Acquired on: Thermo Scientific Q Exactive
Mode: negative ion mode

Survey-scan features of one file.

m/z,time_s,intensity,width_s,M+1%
83.050,320,3.5e4,5,-
202.029,320,6.5e4,31,-
215.838,320,4.2e4,30,-
244.113,320,3.9e4,31,-
144.030,320,3.5e4,21,-
178.815,321,3.1e4,16,-
127.997,321,8.1e4,31,-
114.936,322,2.9e5,5,-
305.023,323,1.2e5,43,-
224.023,323,4.0e4,29,-
123.858,323,5.6e4,11,-
246.981,324,1.5e5,17,-
78.919,324,3.1e4,53,-
179.038,324,1.7e5,10,-
183.898,324,3.2e4,18,-
181.009,325,8.7e4,13,-
263.012,325,6.7e4,19,-
273.053,325,5.0e4,13,-
218.006,326,1.8e5,30,-
148.906,326,1.4e5,5,-
204.971,326,8.6e4,18,-
130.051,326,7.1e4,26,-
74.024,326,5.4e4,21,-
94.972,326,6.4e4,72,-
286.974,326,6.3e4,14,-
283.029,326,6.2e4,22,-
83.001,326,4.9e4,4,-
125.855,326,3.5e4,4,-
140.964,327,3.7e5,2,-
141.071,327,2.8e5,3,7
114.936,327,2.7e5,6,-
234.976,327,2.2e5,43,-
96.970,327,1.1e5,25,-
159.869,327,8.9e4,62,-
123.858,327,4.7e4,4,-
270.942,327,4.6e4,13,-
83.050,327,3.9e4,8,-
338.999,327,3.3e4,10,-
134.816,327,3.2e4,4,-
140.963,327,3.7e5,2,-
251.071,327,3.0e5,19,-
174.992,327,2.1e5,25,-
299.006,327,1.4e5,25,-
328.984,327,7.2e4,17,-
198.954,327,4.0e4,7,-
76.970,327,3.2e4,14,-
116.035,328,1.1e5,27,-
157.872,329,2.1e5,62,-
127.001,329,2.0e5,92,-
179.038,329,1.5e5,4,-
381.009,329,3.7e4,23,-
256.996,329,3.7e4,17,-
100.926,329,3.1e4,10,-
143.991,329,2.5e5,14,-
137.905,329,4.7e4,24,-
144.916,329,3.5e4,9,-
99.926,330,2.8e5,11,-
143.916,330,2.6e5,10,-
188.056,330,2.1e5,26,-
92.975,330,1.8e5,82,-
165.019,330,4.3e4,8,-
135.030,330,2.9e5,10,-
182.921,330,1.9e5,11,-
172.958,330,1.3e5,99,-
133.051,330,8.7e4,26,-
154.947,330,7.7e4,11,-
262.955,330,7.5e4,2,-
118.023,330,7.1e4,25,-
142.996,330,5.2e4,5,-
278.986,330,4.0e4,2,-
101.981,330,3.9e4,11,-
96.960,330,3.6e4,19,-
165.041,331,1.1e5,10,-
236.971,331,9.0e4,28,-
144.067,331,8.6e4,21,-
128.045,331,6.3e4,18,-
156.912,331,1.5e5,3,-
179.919,331,8.2e4,2,-
156.067,331,4.2e4,58,-
181.917,331,3.4e4,2,-
196.073,331,3.1e4,5,-
179.038,332,3.6e5,3,-
155.072,332,3.6e5,3,-
113.061,332,3.1e5,3,-
264.094,332,2.5e5,2,-
363.203,332,1.8e5,3,-
168.067,332,1.7e5,3,-
305.161,332,1.5e5,3,-
105.955,332,1.3e5,6,-
379.197,332,1.1e5,3,-
317.161,332,1.1e5,3,-
241.108,332,9.9e4,3,-
391.198,332,8.9e4,5,-
361.187,332,8.6e4,4,-
95.050,332,8.5e4,3,-
224.165,332,8.4e4,5,-
215.051,332,8.3e4,3,-
137.061,332,8.3e4,2,-
331.176,332,8.2e4,2,-
375.202,332,8.0e4,3,-
275.150,332,7.5e4,4,-
183.060,332,6.1e4,3,-
405.213,332,5.0e4,5,-
235.974,332,4.3e4,28,-
115.051,332,3.9e4,16,-
139.051,332,3.5e4,4,-
137.072,332,3.2e4,6,-
120.017,332,3.2e4,13,-
250.145,332,3.1e4,6,-
143.970,333,3.4e5,2,-
352.030,333,1.9e5,2,-
180.957,333,1.9e5,2,-
354.028,333,9.4e4,2,-
460.330,333,6.9e4,5,-
387.038,333,6.4e4,2,-
321.156,333,5.6e4,4,-
299.150,333,5.0e4,2,-
479.286,333,4.9e4,2,-
223.028,333,4.7e4,6,-
195.103,333,4.5e4,2,-
153.092,333,3.5e4,3,-
76.012,333,3.4e4,48,-
287.150,333,3.2e4,5,-
158.057,333,1.8e5,5,-
141.070,334,2.7e5,6,-
144.973,334,1.1e5,10,-
490.857,334,1.1e5,3,-
632.881,334,4.7e4,3,-
550.879,334,2.6e5,6,9
686.811,334,2.6e5,6,-
352.735,334,1.7e5,7,-
632.900,334,9.4e4,6,-
328.901,334,8.6e4,5,-
289.027,334,7.4e4,5,-
114.980,334,7.1e4,14,-
785.788,334,6.6e4,4,-
451.227,334,6.3e4,4,-
746.833,334,5.6e4,5,-
453.896,334,4.9e4,5,-
145.969,334,4.5e4,9,-
158.924,335,3.4e5,5,-
454.918,335,2.9e5,6,-
452.902,335,2.7e5,6,-
630.902,335,2.5e5,7,-
412.957,335,2.3e5,9,-
157.930,335,2.0e5,7,-
338.929,335,2.0e5,5,-
353.158,335,1.9e5,4,-
552.894,335,1.8e5,5,-
588.834,335,1.6e5,6,-
510.934,335,1.3e5,7,-
258.964,335,1.2e5,5,-
786.786,335,1.1e5,5,-
728.878,335,1.1e5,5,-
882.764,335,1.1e5,5,-
604.865,335,9.8e4,5,-
240.952,335,9.8e4,5,-
884.763,335,8.0e4,3,-
748.849,335,6.8e4,2,-
156.735,335,6.7e4,7,-
230.923,335,6.5e4,2,-
139.976,335,5.9e4,3,-
736.798,335,5.1e4,6,-
340.927,335,4.9e4,2,-
352.731,335,2.0e5,6,-
134.944,335,1.8e5,7,-
842.829,335,1.7e5,5,34
299.002,335,1.5e5,11,11
650.871,335,9.7e4,3,-
450.615,335,8.3e4,5,-
436.906,335,7.8e4,6,-
187.001,335,6.9e4,6,-
172.985,335,5.8e4,7,-
212.957,335,5.6e4,6,-
97.977,336,2.2e5,6,-
784.787,336,2.0e5,6,-
534.922,336,1.7e5,8,-
688.810,336,1.5e5,5,-
454.899,336,1.2e5,5,-
590.831,336,7.9e4,4,-
171.006,336,6.8e4,7,-
730.877,336,6.7e4,5,-
982.739,336,6.6e4,3,-
134.945,336,4.8e4,6,-
436.946,337,3.7e5,8,13
453.923,337,2.8e5,6,22
410.910,337,2.6e5,6,-
648.855,337,1.9e5,5,-
354.925,337,1.2e5,6,-
490.914,337,1.2e5,3,-
650.853,337,1.0e5,5,-
396.979,337,1.0e5,6,-
687.812,337,8.3e4,6,-
137.996,337,6.0e4,2,-
826.855,337,5.6e4,5,-
768.814,337,5.2e4,5,-
883.765,337,5.0e4,2,-
631.905,337,4.3e4,6,-
314.980,337,2.9e5,13,-
158.970,337,1.3e5,15,-
